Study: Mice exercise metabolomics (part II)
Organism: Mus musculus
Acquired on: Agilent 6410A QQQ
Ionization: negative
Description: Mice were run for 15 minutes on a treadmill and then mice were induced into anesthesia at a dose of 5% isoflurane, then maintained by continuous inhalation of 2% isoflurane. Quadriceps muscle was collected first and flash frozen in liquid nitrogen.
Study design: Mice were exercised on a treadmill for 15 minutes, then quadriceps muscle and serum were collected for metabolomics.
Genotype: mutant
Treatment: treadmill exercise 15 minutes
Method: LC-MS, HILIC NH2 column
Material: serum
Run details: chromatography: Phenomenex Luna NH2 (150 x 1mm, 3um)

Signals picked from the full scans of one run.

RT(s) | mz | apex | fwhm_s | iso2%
111 | 197.810 | 3.0e3 | 9 | -
111 | 503.277 | 1.2e3 | 21 | 64
111 | 470.259 | 1.2e3 | 12 | -
111 | 579.336 | 9.0e2 | 6 | -
112 | 388.295 | 1.2e3 | 19 | -
112 | 402.285 | 8.0e2 | 10 | -
113 | 746.506 | 3.5e3 | 14 | -
113 | 839.547 | 3.3e3 | 3 | -
113 | 824.562 | 2.3e3 | 16 | -
113 | 415.301 | 2.2e3 | 5 | -
113 | 853.570 | 2.2e3 | 5 | -
113 | 763.537 | 2.1e3 | 17 | -
113 | 462.295 | 1.8e3 | 24 | -
113 | 390.294 | 1.7e3 | 25 | -
113 | 742.524 | 1.6e3 | 5 | -
113 | 393.276 | 1.6e3 | 15 | -
113 | 630.502 | 1.3e3 | 8 | -
113 | 803.566 | 1.3e3 | 6 | -
113 | 436.290 | 1.2e3 | 15 | -
113 | 447.273 | 1.2e3 | 20 | -
113 | 585.349 | 1.2e3 | 22 | -
113 | 365.247 | 1.2e3 | 11 | -
113 | 627.349 | 1.1e3 | 18 | -
113 | 411.326 | 1.0e3 | 17 | -
113 | 722.490 | 9.3e2 | 16 | -
113 | 786.513 | 9.2e2 | 6 | -
113 | 914.557 | 8.3e2 | 6 | -
114 | 352.325 | 2.0e3 | 7 | -
114 | 825.554 | 1.3e3 | 6 | -
114 | 798.552 | 9.6e2 | 7 | -
115 | 433.294 | 1.4e3 | 6 | -
116 | 487.284 | 1.6e3 | 17 | -
116 | 285.107 | 8.4e2 | 8 | -
117 | 802.563 | 2.2e3 | 15 | -
117 | 830.576 | 1.7e3 | 7 | -
117 | 742.537 | 1.6e3 | 9 | -
117 | 428.339 | 1.3e3 | 19 | -
117 | 810.542 | 1.0e3 | 15 | -
117 | 880.020 | 8.5e2 | 36 | -
117 | 328.234 | 8.3e2 | 10 | -
118 | 878.591 | 3.6e3 | 12 | -
118 | 767.541 | 3.3e3 | 12 | -
118 | 572.483 | 3.1e3 | 16 | 48
118 | 761.581 | 2.6e3 | 12 | -
118 | 723.516 | 2.3e3 | 13 | -
118 | 747.512 | 2.2e3 | 18 | -
118 | 876.579 | 2.1e3 | 11 | -
118 | 673.492 | 1.8e3 | 13 | -
118 | 830.583 | 1.6e3 | 11 | -
118 | 730.556 | 1.4e3 | 12 | -
118 | 772.533 | 1.3e3 | 14 | -
118 | 586.497 | 1.3e3 | 16 | -
118 | 813.540 | 1.3e3 | 12 | -
118 | 671.486 | 1.2e3 | 13 | -
118 | 775.570 | 1.1e3 | 10 | -
118 | 777.554 | 1.1e3 | 9 | -
118 | 773.534 | 1.1e3 | 12 | -
118 | 800.552 | 1.1e3 | 9 | -
118 | 737.535 | 1.0e3 | 10 | -
118 | 753.470 | 9.8e2 | 12 | -
118 | 563.527 | 9.6e2 | 16 | -
118 | 618.522 | 8.7e2 | 9 | -
118 | 743.528 | 8.5e2 | 14 | -
118 | 689.534 | 8.3e2 | 11 | -
119 | 814.546 | 3.6e3 | 12 | -
119 | 412.342 | 3.4e3 | 23 | -
119 | 788.538 | 3.2e3 | 15 | -
119 | 681.573 | 3.1e3 | 14 | -
119 | 854.577 | 2.9e3 | 13 | -
119 | 629.503 | 2.7e3 | 10 | -
119 | 656.563 | 2.6e3 | 14 | -
119 | 652.534 | 2.6e3 | 10 | -
119 | 426.356 | 2.5e3 | 14 | -
119 | 678.542 | 2.4e3 | 12 | -
119 | 676.515 | 2.4e3 | 9 | -
119 | 410.328 | 2.2e3 | 21 | -
119 | 529.463 | 2.1e3 | 11 | -
119 | 798.633 | 1.8e3 | 9 | -
119 | 873.690 | 1.7e3 | 13 | -
119 | 771.529 | 1.7e3 | 16 | -
119 | 649.504 | 1.6e3 | 12 | -
119 | 536.506 | 1.6e3 | 17 | -
119 | 463.304 | 1.4e3 | 16 | -
119 | 825.573 | 1.4e3 | 7 | -
119 | 810.675 | 1.3e3 | 9 | -
119 | 749.512 | 1.3e3 | 9 | -
119 | 605.486 | 1.2e3 | 9 | -
119 | 719.470 | 1.2e3 | 27 | -
119 | 874.588 | 1.2e3 | 7 | -
119 | 713.537 | 9.7e2 | 14 | -
119 | 555.344 | 9.5e2 | 11 | -
119 | 858.599 | 9.4e2 | 6 | -
119 | 886.559 | 8.6e2 | 13 | -
119 | 695.468 | 8.5e2 | 16 | -
119 | 756.556 | 8.3e2 | 15 | -
119 | 642.556 | 8.0e2 | 12 | -
120 | 856.571 | 3.3e3 | 9 | -
120 | 596.527 | 3.1e3 | 13 | -
120 | 279.233 | 3.0e3 | 14 | -
120 | 599.503 | 3.0e3 | 14 | -
120 | 834.573 | 2.8e3 | 8 | -
120 | 826.676 | 2.7e3 | 6 | 29
120 | 656.569 | 2.7e3 | 9 | -
120 | 832.588 | 2.6e3 | 10 | -
120 | 778.558 | 2.3e3 | 13 | 81
120 | 697.495 | 1.9e3 | 13 | -
120 | 694.635 | 1.9e3 | 15 | -
120 | 744.554 | 1.6e3 | 13 | -
120 | 308.298 | 1.6e3 | 14 | -
120 | 758.572 | 1.5e3 | 11 | -
120 | 670.588 | 1.5e3 | 14 | 57
120 | 776.560 | 1.5e3 | 15 | -
120 | 638.573 | 1.5e3 | 13 | -
120 | 614.528 | 1.4e3 | 14 | -
120 | 644.505 | 1.3e3 | 13 | -
120 | 253.218 | 1.3e3 | 12 | -
120 | 657.550 | 1.3e3 | 9 | -
120 | 721.485 | 1.2e3 | 15 | -
120 | 644.594 | 1.1e3 | 10 | -
120 | 812.659 | 9.9e2 | 9 | -
120 | 718.537 | 8.5e2 | 12 | -
120 | 782.553 | 7.8e2 | 6 | -
120 | 616.518 | 7.8e2 | 12 | -
121 | 646.614 | 3.5e3 | 14 | -
121 | 350.307 | 3.3e3 | 19 | -
121 | 437.285 | 3.3e3 | 15 | -
121 | 708.649 | 3.2e3 | 15 | 24
121 | 327.233 | 3.0e3 | 14 | -
121 | 364.359 | 2.5e3 | 13 | -
121 | 415.305 | 2.4e3 | 8 | -
121 | 751.461 | 2.3e3 | 12 | -
121 | 648.629 | 1.6e3 | 14 | -
121 | 303.233 | 1.5e3 | 12 | -
121 | 620.595 | 1.3e3 | 9 | -
121 | 285.223 | 1.3e3 | 13 | -
121 | 808.568 | 1.3e3 | 12 | -
121 | 366.320 | 1.2e3 | 9 | -
121 | 877.580 | 1.2e3 | 12 | -
121 | 313.086 | 1.1e3 | 10 | -
121 | 808.654 | 1.1e3 | 8 | -
121 | 711.539 | 8.7e2 | 9 | -
121 | 176.047 | 8.6e2 | 5 | -
122 | 352.322 | 2.8e3 | 20 | -
122 | 812.540 | 2.6e3 | 12 | -
122 | 562.521 | 2.4e3 | 14 | -
122 | 308.295 | 1.8e3 | 17 | -
122 | 413.277 | 1.3e3 | 8 | -
122 | 631.497 | 1.2e3 | 10 | -
122 | 487.289 | 9.7e2 | 6 | -
122 | 214.181 | 9.1e2 | 26 | -
122 | 732.540 | 8.5e2 | 10 | -
122 | 287.161 | 8.2e2 | 16 | -
123 | 368.316 | 1.0e3 | 21 | -
123 | 438.284 | 9.2e2 | 8 | -
123 | 634.610 | 9.2e2 | 12 | -
123 | 226.180 | 8.1e2 | 15 | -
124 | 334.312 | 3.3e3 | 14 | -
124 | 265.114 | 9.5e2 | 16 | -
124 | 603.313 | 8.3e2 | 19 | -
125 | 227.201 | 1.6e3 | 27 | -
125 | 409.239 | 1.0e3 | 7 | -
125 | 263.117 | 9.3e2 | 23 | -
125 | 155.072 | 8.4e2 | 19 | -
126 | 123.013 | 1.4e3 | 21 | -
128 | 199.805 | 1.1e3 | 19 | -
129 | 239.060 | 2.2e3 | 21 | -
130 | 474.221 | 1.2e3 | 12 | -
131 | 193.067 | 2.2e3 | 7 | -
132 | 793.549 | 1.9e3 | 8 | -
132 | 165.042 | 1.6e3 | 22 | -
132 | 313.082 | 1.4e3 | 9 | -
134 | 176.044 | 1.1e3 | 22 | -
134 | 852.554 | 8.2e2 | 15 | -
136 | 171.139 | 2.0e3 | 24 | -
138 | 415.300 | 1.1e3 | 5 | -
138 | 397.344 | 8.2e2 | 12 | -
139 | 205.107 | 7.8e2 | 24 | -
140 | 129.092 | 1.7e3 | 17 | -
140 | 806.986 | 9.6e2 | 47 | -
141 | 223.029 | 1.6e3 | 30 | -
141 | 437.273 | 1.2e3 | 9 | -
142 | 421.145 | 1.5e3 | 35 | -
142 | 144.059 | 1.2e3 | 19 | -
142 | 846.576 | 1.1e3 | 11 | -
142 | 261.060 | 7.8e2 | 16 | -
143 | 124.009 | 1.0e3 | 8 | -
144 | 134.895 | 1.6e3 | 9 | -
144 | 386.820 | 1.0e3 | 19 | -
144 | 277.061 | 9.4e2 | 19 | -
145 | 211.134 | 1.4e3 | 7 | -
145 | 727.994 | 8.4e2 | 15 | -
146 | 115.076 | 2.5e3 | 25 | -
146 | 1031.980 | 9.9e2 | 25 | -
146 | 390.825 | 9.4e2 | 15 | -
146 | 313.095 | 8.5e2 | 5 | -
146 | 354.854 | 8.1e2 | 27 | -
147 | 143.107 | 3.2e3 | 24 | -
147 | 388.821 | 1.2e3 | 17 | -
147 | 116.928 | 1.0e3 | 7 | -
147 | 352.856 | 9.8e2 | 24 | -
